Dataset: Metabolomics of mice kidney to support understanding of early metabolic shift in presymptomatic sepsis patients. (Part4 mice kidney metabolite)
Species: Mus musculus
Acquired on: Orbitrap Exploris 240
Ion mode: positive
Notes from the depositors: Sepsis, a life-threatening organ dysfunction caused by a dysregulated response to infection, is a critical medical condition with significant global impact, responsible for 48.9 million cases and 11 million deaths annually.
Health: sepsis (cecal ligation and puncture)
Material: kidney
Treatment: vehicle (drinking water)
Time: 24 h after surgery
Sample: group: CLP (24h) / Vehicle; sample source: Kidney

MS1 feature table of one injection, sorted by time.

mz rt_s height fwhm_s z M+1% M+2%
416.298 228 5.3e5 6 1 19 -
69.070 229 2.9e5 2 - - -
80.049 229 4.5e5 73 - - -
232.027 230 7.2e5 5 1 9 9
317.116 230 3.8e5 4 1 15 13
73.969 230 3.2e5 92 - - -
87.100 231 9.2e5 5 1 3 -
69.070 231 6.0e5 5 1 6 -
447.203 231 4.6e5 4 - - -
448.210 231 3.8e5 4 1 23 -
116.107 231 5.8e5 6 1 6 -
247.140 232 4.0e5 6 1 9 -
118.086 233 7.9e5 3 - - -
218.139 234 1.0e6 6 1 11 -
80.049 236 4.4e5 11 - - -
89.964 237 6.9e5 32 - - -
232.129 237 2.8e5 5 1 11 6
118.086 239 1.0e6 6 - - -
290.182 239 6.0e5 6 1 12 -
242.089 242 5.5e5 6 1 8 9
189.123 242 1.7e6 4 1 9 -
95.153 243 1.4e6 6 1 4 2
191.103 243 7.2e5 5 1 7 -
80.049 243 4.5e5 3 - - -
73.969 243 2.8e5 56 - - -
118.086 244 1.2e6 6 - - -
69.045 244 4.4e5 4 - - -
140.152 244 2.9e5 5 - - -
150.055 247 1.2e6 6 1 9 -
86.096 247 1.2e6 2 - - -
168.065 247 1.1e6 6 1 9 -
69.045 247 5.4e5 5 1 5 -
80.049 249 7.1e5 7 - - -
384.188 250 2.6e5 5 1 17 -
80.049 251 9.1e5 2 - - -
345.225 251 8.6e5 5 1 18 -
763.312 251 4.7e5 5 - - -
633.224 251 2.5e5 5 1 43 -
232.027 251 1.6e6 6 1 8 9
448.210 251 1.4e6 5 1 20 6
317.116 251 1.1e6 5 1 15 23
578.298 251 5.8e5 5 1 26 5
894.406 251 4.3e5 4 1 46 22
154.084 251 3.5e5 5 1 8 -
474.667 251 3.3e5 4 2 93 -
317.182 251 3.0e5 5 1 11 -
447.202 252 8.9e5 5 - - -
363.121 252 6.5e5 5 1 16 -
764.317 252 4.4e5 5 1 36 14
502.130 252 4.2e5 5 2 57 -
221.095 253 7.5e5 5 1 8 5
222.112 254 1.5e6 10 1 12 -
367.144 254 7.3e5 3 1 20 -
237.090 254 5.0e5 5 1 10 -
143.081 254 4.8e5 3 - - -
343.161 255 6.8e5 4 1 13 -
268.140 255 1.9e6 3 1 11 -
117.959 255 1.2e6 5 - - -
269.161 255 3.3e5 4 1 11 -
90.055 256 1.0e6 3 1 5 -
69.045 256 3.9e5 9 - - -
355.173 256 3.7e5 3 - - -
138.043 257 1.1e6 3 1 5 -
175.002 257 8.7e5 3 - - -
132.065 257 4.5e5 5 - - -
236.971 257 4.3e5 3 - - -
208.640 257 5.3e5 3 2 15 -
522.327 257 4.0e5 2 - - -
331.209 257 3.5e5 3 - - -
74.096 257 3.3e5 9 - - -
215.103 258 4.0e5 3 - - -
330.675 258 3.2e5 2 - - -
104.107 258 2.6e5 29 - - -
254.111 258 2.4e5 3 - - -
347.204 259 2.8e5 3 - - -
117.959 260 1.2e6 8 - - -
255.481 260 8.6e5 3 3 40 -
243.145 260 5.9e5 3 2 24 -
193.064 260 3.4e5 4 - - -
335.006 260 3.3e5 5 - - -
463.234 260 3.1e5 3 - - -
298.176 260 3.1e5 3 - - -
285.156 260 2.5e5 3 - - -
181.026 260 3.0e5 3 - - -
354.115 261 3.4e5 4 - - -
345.250 262 7.8e5 3 1 18 -
317.193 262 4.6e5 3 - - -
146.118 262 4.0e5 10 1 6 -
287.687 262 2.9e5 3 - - -
319.140 262 2.6e5 3 - - -
139.050 262 6.0e5 3 - - -
167.091 262 4.7e5 6 1 6 -
152.107 262 4.2e5 8 1 10 -
121.040 262 4.2e5 3 - - -
226.082 263 1.2e6 3 - - -
262.129 263 1.1e6 3 - - -
112.050 263 8.2e5 3 - - -
189.073 263 6.8e5 11 1 6 -
206.048 263 4.0e5 3 - - -
200.128 263 3.9e5 3 - - -
264.101 264 1.3e6 3 1 9 -
403.230 264 1.2e6 3 - - -
228.134 264 7.4e5 3 1 13 -
229.118 264 6.8e5 3 - - -
445.720 264 5.9e5 3 - - -
347.664 264 5.7e5 2 2 61 -
317.218 264 5.7e5 3 - - -
355.172 264 3.0e5 3 - - -
123.044 264 1.9e6 3 1 7 -
329.722 264 1.6e6 3 2 32 -
147.044 264 1.5e6 3 1 7 -
217.118 264 1.5e6 4 1 11 -
318.120 264 1.0e6 3 1 16 -
119.049 264 9.3e5 3 - - -
269.113 264 7.5e5 3 - - -
204.063 264 7.3e5 3 - - -
282.006 264 7.2e5 3 1 13 8
347.229 264 5.6e5 3 1 18 -
227.102 264 5.4e5 7 - - -
201.123 264 5.2e5 3 - - -
241.116 264 4.6e5 3 - - -
363.155 264 3.4e5 3 - - -
265.674 264 3.2e5 3 - - -
361.183 264 3.1e5 2 - - -
417.074 264 3.1e5 3 - - -
503.297 264 2.6e5 3 - - -
375.187 264 2.5e5 3 - - -
292.651 265 1.1e6 3 2 29 -
424.219 265 4.6e5 3 - - -
584.294 265 4.3e5 2 - - -
319.161 265 4.1e5 3 - - -
459.329 265 2.8e5 3 - - -
272.124 265 2.5e5 3 - - -
187.108 266 1.2e6 3 - - -
289.151 266 7.2e5 3 - - -
134.081 266 5.1e5 3 - - -
390.235 266 4.1e5 3 - - -
372.213 266 3.7e5 2 - - -
375.199 266 3.2e5 3 - - -
395.214 266 2.8e5 2 - - -
473.932 266 1.6e6 3 3 68 -
207.080 266 1.3e6 3 1 9 -
710.395 266 7.1e5 2 - - -
230.125 266 3.0e5 2 - - -
233.113 267 6.8e5 3 - - -
104.053 267 6.6e5 3 - - -
239.248 267 2.5e5 2 - - -
361.208 267 2.4e5 4 - - -
202.119 268 1.2e6 5 1 8 -
328.169 268 9.1e5 3 - - -
488.283 268 2.8e5 2 - - -
310.176 269 1.6e6 3 1 17 -
304.139 269 1.4e6 3 - - -
290.182 269 1.3e6 3 1 13 -
258.108 269 9.3e5 3 - - -
126.066 269 8.0e5 3 - - -
204.087 269 4.8e5 4 - - -
508.796 269 4.0e5 3 2 47 -
251.166 269 3.9e5 3 - - -
236.113 269 3.4e5 3 - - -
260.197 269 8.3e5 4 1 13 -
354.115 269 2.7e5 3 - - -
230.114 269 2.7e5 3 - - -
281.519 270 1.2e6 3 3 40 -
318.177 270 1.0e6 4 1 10 -
421.775 270 6.0e5 3 2 48 -
372.698 270 4.2e5 3 2 44 -
331.234 271 6.7e5 3 - - -
279.101 271 4.7e5 3 - - -
306.155 271 1.8e6 3 1 16 -
289.151 271 1.5e6 3 1 12 -
117.959 271 1.1e6 17 - - -
354.214 271 4.9e5 3 - - -
249.108 271 4.5e5 3 - - -
331.209 271 4.0e5 3 - - -
505.262 271 3.8e5 4 - - -
311.133 271 3.2e5 3 - - -
271.140 271 3.0e5 3 - - -
261.144 272 1.3e6 3 - - -
213.134 272 6.6e5 3 2 14 -
326.182 272 5.6e5 3 - - -
265.668 272 2.8e5 3 2 29 -
204.134 273 1.0e6 3 - - -
253.149 273 7.7e5 3 2 21 -
458.236 273 7.3e5 4 1 20 -
431.261 273 6.7e5 3 - - -
381.159 273 4.2e5 3 - - -
452.225 273 2.8e5 3 - - -
389.240 273 2.8e5 2 - - -
366.224 273 2.5e5 3 - - -
375.223 273 2.5e5 4 - - -
288.665 273 1.6e6 2 - - -
402.524 273 1.3e6 3 3 64 -
288.916 273 9.1e5 2 - - -
505.288 273 5.5e5 3 - - -
402.188 273 5.3e5 2 - - -
175.023 273 4.2e5 3 - - -
446.261 273 4.0e5 3 - - -
388.255 273 3.6e5 3 - - -
603.282 273 3.5e5 3 - - -
